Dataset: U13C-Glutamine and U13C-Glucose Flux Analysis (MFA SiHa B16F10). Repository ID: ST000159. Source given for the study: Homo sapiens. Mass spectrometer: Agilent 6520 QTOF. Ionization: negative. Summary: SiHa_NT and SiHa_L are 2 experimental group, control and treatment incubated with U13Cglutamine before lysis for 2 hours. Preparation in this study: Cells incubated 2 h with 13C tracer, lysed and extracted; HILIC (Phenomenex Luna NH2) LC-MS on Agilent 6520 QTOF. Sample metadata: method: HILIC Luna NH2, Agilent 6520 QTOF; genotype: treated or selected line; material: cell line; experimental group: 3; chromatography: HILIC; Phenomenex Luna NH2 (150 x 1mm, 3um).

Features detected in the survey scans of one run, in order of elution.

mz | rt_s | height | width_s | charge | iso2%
253.020 | 12 | 2.2e3 | 15 | - | -
210.925 | 16 | 2.4e3 | 23 | - | -
434.974 | 17 | 1.2e3 | 7 | - | -
211.076 | 21 | 2.0e3 | 25 | - | -
259.922 | 21 | 1.2e3 | 15 | - | -
235.179 | 22 | 1.3e3 | 10 | - | -
291.101 | 22 | 1.2e3 | 15 | - | -
465.157 | 24 | 1.4e3 | 5 | - | -
176.926 | 25 | 1.2e3 | 13 | - | -
253.019 | 27 | 2.0e3 | 21 | - | -
406.163 | 27 | 1.3e3 | 6 | - | -
270.881 | 33 | 1.2e3 | 62 | - | -
318.889 | 35 | 1.3e3 | 10 | - | -
210.928 | 38 | 2.6e3 | 77 | - | -
259.920 | 40 | 1.2e3 | 17 | - | -
233.043 | 41 | 2.0e3 | 12 | - | -
234.923 | 42 | 1.4e3 | 33 | - | -
270.884 | 44 | 1.2e3 | 12 | - | -
253.021 | 46 | 2.4e3 | 51 | - | -
168.964 | 46 | 1.4e3 | 47 | - | -
334.142 | 46 | 1.3e3 | 36 | - | -
297.026 | 51 | 1.2e3 | 16 | - | -
261.057 | 54 | 1.4e3 | 52 | - | -
312.906 | 57 | 1.9e3 | 44 | - | -
465.159 | 57 | 1.7e3 | 28 | - | -
209.069 | 59 | 1.5e3 | 71 | - | -
442.135 | 60 | 1.3e3 | 59 | - | -
286.102 | 60 | 1.2e3 | 29 | - | -
261.055 | 63 | 1.4e3 | 5 | - | -
272.102 | 64 | 1.5e3 | 34 | - | -
259.921 | 64 | 1.4e3 | 62 | - | -
370.865 | 65 | 1.2e3 | 11 | - | -
465.154 | 68 | 1.4e3 | 9 | - | -
291.098 | 68 | 1.3e3 | 42 | - | -
211.076 | 71 | 2.5e3 | 61 | - | -
263.007 | 72 | 3.6e3 | 42 | - | -
253.022 | 72 | 2.2e3 | 12 | - | -
318.888 | 73 | 1.2e3 | 41 | - | -
332.269 | 75 | 1.5e3 | 76 | - | -
209.066 | 76 | 1.5e3 | 9 | - | -
330.916 | 79 | 1.3e3 | 34 | - | -
171.140 | 79 | 1.3e3 | 12 | - | -
291.095 | 82 | 1.3e3 | 11 | - | -
312.906 | 83 | 1.6e3 | 31 | - | -
253.018 | 85 | 1.9e3 | 11 | 1 | 21
326.028 | 85 | 1.4e3 | 7 | - | -
254.906 | 85 | 1.4e3 | 111 | - | -
272.100 | 86 | 1.4e3 | 9 | - | -
257.924 | 87 | 1.7e3 | 41 | - | -
312.905 | 92 | 1.7e3 | 32 | - | -
297.029 | 92 | 1.4e3 | 61 | - | -
409.237 | 93 | 1.2e3 | 15 | - | -
272.102 | 99 | 1.3e3 | 22 | - | -
261.058 | 101 | 1.4e3 | 16 | - | -
465.165 | 102 | 1.9e3 | 10 | - | -
367.243 | 102 | 1.5e3 | 66 | - | -
352.857 | 102 | 1.4e3 | 51 | - | -
209.067 | 102 | 1.2e3 | 30 | - | -
599.232 | 103 | 1.6e3 | 84 | - | -
286.100 | 103 | 1.2e3 | 29 | - | -
406.158 | 105 | 1.9e3 | 82 | - | -
210.929 | 107 | 2.3e3 | 8 | - | -
261.055 | 108 | 1.5e3 | 9 | - | -
249.035 | 111 | 3.5e3 | 45 | - | -
194.938 | 111 | 3.2e3 | 31 | - | -
202.053 | 111 | 1.2e3 | 101 | - | -
339.031 | 112 | 1.3e3 | 7 | - | -
195.033 | 112 | 1.3e3 | 29 | - | -
353.138 | 112 | 1.2e3 | 11 | - | -
389.121 | 113 | 1.4e3 | 17 | - | -
293.890 | 113 | 1.4e3 | 25 | - | -
491.294 | 113 | 1.1e3 | 7 | 1 | -
345.089 | 114 | 3.6e3 | 19 | 1 | -
234.923 | 114 | 2.6e3 | 20 | - | -
291.101 | 114 | 1.7e3 | 15 | - | -
388.133 | 114 | 1.6e3 | 9 | - | -
176.929 | 114 | 1.4e3 | 42 | - | -
448.260 | 114 | 1.3e3 | 14 | - | -
377.186 | 114 | 1.2e3 | 12 | - | -
210.926 | 115 | 2.3e3 | 9 | - | -
318.150 | 115 | 2.0e3 | 9 | - | -
334.143 | 115 | 1.7e3 | 28 | - | -
274.053 | 116 | 2.3e3 | 21 | - | -
432.261 | 116 | 1.8e3 | 11 | - | -
312.986 | 116 | 1.4e3 | 20 | - | -
138.937 | 116 | 1.2e3 | 38 | - | -
270.884 | 116 | 1.2e3 | 6 | - | -
253.021 | 117 | 3.6e3 | 24 | - | -
233.925 | 117 | 3.0e3 | 18 | - | -
156.946 | 117 | 2.7e3 | 24 | - | -
263.100 | 117 | 2.1e3 | 40 | - | -
327.020 | 117 | 2.1e3 | 18 | - | -
339.037 | 117 | 1.6e3 | 17 | - | -
288.067 | 117 | 1.4e3 | 26 | - | -
331.105 | 117 | 1.4e3 | 18 | - | -
325.022 | 118 | 4.1e3 | 19 | - | -
254.959 | 118 | 1.5e3 | 19 | - | -
347.093 | 118 | 1.5e3 | 12 | - | -
332.101 | 118 | 1.3e3 | 13 | - | -
304.064 | 119 | 1.9e3 | 22 | - | -
